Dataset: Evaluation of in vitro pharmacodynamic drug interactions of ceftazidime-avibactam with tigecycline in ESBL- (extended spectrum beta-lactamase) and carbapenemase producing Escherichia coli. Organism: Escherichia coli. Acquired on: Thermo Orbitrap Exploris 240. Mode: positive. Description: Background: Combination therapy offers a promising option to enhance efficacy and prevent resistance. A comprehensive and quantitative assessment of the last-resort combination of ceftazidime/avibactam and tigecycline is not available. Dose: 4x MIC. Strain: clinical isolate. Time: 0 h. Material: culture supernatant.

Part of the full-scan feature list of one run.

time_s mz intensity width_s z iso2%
771 90.0548 4.4e6 36 - -
774 245.0767 1.4e6 6 1 -
775 118.0861 5.3e6 10 - -
775 386.2145 1.6e6 7 1 -
776 311.1236 2.6e6 5 1 -
776 257.1243 1.5e6 6 - -
776 374.2145 9.6e5 6 - -
777 310.1872 4.4e6 5 1 -
777 176.1158 1.5e6 3 - -
777 221.0767 1.0e6 6 - -
777 278.1530 9.2e5 5 - -
777 143.1052 6.8e5 5 - -
778 285.2031 1.6e6 5 - -
778 158.0923 5.9e6 3 1 -
778 364.1348 8.6e5 6 - -
779 175.1491 1.1e6 6 - -
780 523.3416 5.8e6 5 1 -
780 697.4528 2.2e6 5 1 -
781 399.2381 2.0e6 9 - -
781 130.0973 1.9e6 8 - -
781 355.2505 1.2e6 6 - -
781 180.1353 9.5e5 7 - -
782 157.1083 2.5e6 7 1 -
782 60.0555 9.0e5 6 - -
783 197.1007 1.3e6 8 - -
783 512.2932 8.2e5 6 1 -
783 112.0868 7.5e5 10 - -
785 188.1756 7.5e6 7 1 -
786 227.1137 1.1e6 9 - -
787 285.0844 1.4e6 8 1 -
787 201.1107 6.6e5 6 - -
788 118.0861 5.2e6 9 - -
788 401.2141 1.0e6 6 1 -
789 150.0582 3.8e6 43 - -
789 416.1662 1.7e6 7 1 -
789 416.2249 7.5e5 12 1 -
789 479.7237 6.9e5 8 1 -
790 303.1120 2.0e6 6 1 -
790 311.1731 9.2e5 6 - -
790 84.0792 6.3e5 6 - -
790 244.1654 4.1e6 15 1 6
790 569.7593 6.8e5 7 2 -
792 72.0806 3.3e6 9 - -
792 569.7774 1.1e6 8 - -
792 256.6449 9.2e5 7 - -
792 308.1602 6.5e5 6 - -
792 373.2323 6.3e5 8 2 -
793 131.1290 6.0e6 5 1 -
793 240.1705 8.4e5 4 - -
794 346.2083 2.6e6 7 1 -
794 157.1083 1.7e6 6 - -
794 358.2082 1.6e6 12 1 -
794 512.2823 1.3e6 8 - -
794 258.1943 8.7e5 4 - -
794 494.3082 7.8e5 6 - -
794 286.1508 7.3e5 7 - -
794 501.3754 7.2e5 5 - -
795 213.0981 2.0e6 6 1 15
795 272.1716 1.4e6 14 - -
795 284.1715 7.3e5 10 - -
796 153.1328 7.3e6 9 - -
796 147.1352 8.6e5 5 - -
796 130.0661 6.5e5 7 - -
797 149.1168 3.0e6 9 1 -
797 147.1175 2.3e6 10 - -
797 173.1283 2.2e6 10 - -
797 147.1378 1.6e6 8 - -
797 101.1072 1.4e6 9 - -
797 228.4179 8.1e5 9 - -
797 477.2707 6.3e5 7 1 -
797 249.0716 6.3e5 8 - -
798 147.1164 5.2e6 8 - -
798 439.2184 3.7e6 7 1 -
798 269.1494 3.1e6 8 1 -
798 136.1062 1.7e6 9 - -
798 147.0891 1.6e6 4 - -
798 131.0832 8.5e5 9 - -
798 147.0651 7.3e5 7 - -
798 373.2080 6.7e5 7 - -
798 112.0756 6.3e5 9 - -
799 147.1156 5.7e6 8 - -
799 147.1089 4.9e6 10 - -
799 147.1371 2.1e6 7 - -
799 148.1188 1.5e6 10 - -
800 147.1207 9.3e5 6 - -
800 147.1197 8.4e5 8 - -
800 130.0903 6.5e5 12 - -
801 225.1266 4.7e6 13 1 -
801 70.0650 3.3e6 4 - -
801 277.1391 2.6e6 6 1 -
801 371.2321 1.6e6 12 - -
801 542.2927 1.4e6 10 - -
801 467.2246 6.4e5 6 - -
802 290.1456 5.0e6 6 1 -
802 396.2365 9.5e5 9 1 -
802 459.2672 6.6e5 7 - -
803 333.2130 5.6e6 7 1 -
803 375.2236 4.9e6 6 1 -
803 490.2504 4.7e6 6 1 3
803 103.1228 1.0e6 7 - -
803 570.2788 6.3e5 8 - -
804 86.0963 6.7e6 30 - -
804 507.2774 3.6e6 10 2 -
804 557.3034 2.7e6 8 1 6
805 331.2085 1.4e6 7 1 -
805 695.3278 1.3e6 12 2 -
805 388.2188 7.3e5 10 1 -
806 285.2031 4.9e6 8 1 -
806 218.1497 3.5e6 6 1 -
807 72.0806 3.5e6 15 - -
807 143.1052 9.3e5 7 - -
807 205.1181 6.9e5 6 - -
807 247.6578 6.7e5 7 - -
808 150.0581 3.6e6 7 - -
808 258.1447 9.8e5 6 - -
809 249.0452 1.9e6 6 - -
809 245.0381 1.2e6 6 - -
809 241.0310 1.1e6 6 - -
810 304.1614 2.1e6 6 1 -
811 304.1744 7.7e5 7 - -
811 278.6510 6.6e5 8 2 -
812 116.0689 7.0e5 4 - -
814 175.1188 3.0e6 4 - -
815 213.0981 7.0e6 7 1 -
815 526.2434 7.3e5 10 2 -
815 555.2770 1.4e6 7 1 -
815 243.1087 1.4e6 10 1 -
815 690.3121 1.2e6 12 2 -
815 501.3756 1.1e6 10 1 -
815 251.1916 7.4e5 9 2 -
816 118.0861 5.1e6 19 - -
816 290.1457 1.6e6 6 1 -
816 289.1869 8.2e5 9 1 -
817 150.0582 3.3e6 5 - -
817 397.2557 3.0e6 9 1 -
818 72.0807 3.1e6 8 - -
818 277.1393 2.5e6 6 1 -
818 427.7093 1.2e6 11 2 -
819 70.0650 4.6e6 18 - -
819 354.1771 9.7e5 7 1 -
819 360.1989 7.7e5 7 1 -
819 409.7527 6.6e5 9 2 -
820 115.0865 3.9e6 4 - -
820 247.1533 8.8e5 6 - -
821 276.1555 2.0e6 6 1 -
823 70.0650 7.1e6 19 1 -
823 117.0738 2.4e6 58 - -
823 490.2504 1.9e6 7 1 -
823 84.0807 1.8e6 3 - -
823 106.0498 1.3e6 31 - -
825 86.0963 4.9e6 4 - -
826 129.1021 4.4e6 10 - -
826 262.1395 3.3e6 6 1 -
826 301.2232 3.2e6 16 1 -
826 84.0806 1.8e6 8 - -
826 240.1706 9.0e5 8 1 -
826 258.1944 7.9e5 7 - -
827 118.0861 5.1e6 11 - -
827 72.0806 3.4e6 6 - -
827 588.4072 2.8e6 8 1 7
827 294.7074 2.7e6 8 2 -
828 275.1713 6.7e6 6 1 -
828 439.1951 6.4e5 8 2 -
829 266.1660 6.9e5 7 2 -
830 86.0963 5.2e6 9 - -
830 120.0654 3.5e6 32 - -
830 104.0705 2.4e6 31 - -
831 243.1087 1.9e6 7 1 -
831 277.1636 9.5e5 11 - -
832 425.2617 4.2e6 10 1 3
832 213.1346 1.3e6 9 2 -
832 425.2142 8.8e5 6 1 -
832 577.7749 8.6e5 13 2 -
832 256.6450 6.8e5 10 - -
833 118.0861 4.9e6 6 - -
833 512.2824 7.4e5 13 - -
833 390.2095 6.4e5 9 - -
834 200.1393 1.7e6 9 1 -
834 84.0806 1.7e6 4 - -
835 467.7057 9.2e5 7 2 -
836 690.3120 2.4e6 15 2 -
836 360.1988 1.4e6 7 1 -
836 219.1472 9.9e5 14 - -
839 84.0807 1.8e6 8 - -
840 74.0599 1.2e6 16 - -
840 90.0548 4.0e6 16 - -
840 104.0705 2.0e6 5 - -
841 118.0861 5.2e6 5 - -
841 201.1233 2.4e6 8 1 -
844 294.1480 5.8e6 9 1 4
845 72.0806 3.5e6 9 - -
846 334.1606 9.7e5 6 1 -
848 290.1457 1.3e6 6 1 -
848 405.2090 9.0e5 6 1 -
848 393.1986 7.4e5 7 2 -
849 70.0650 3.8e6 5 - -
849 88.0392 3.0e6 9 1 -
849 371.0250 1.2e6 7 - -
849 503.3185 9.5e5 6 1 -
849 252.1630 6.9e5 7 2 -
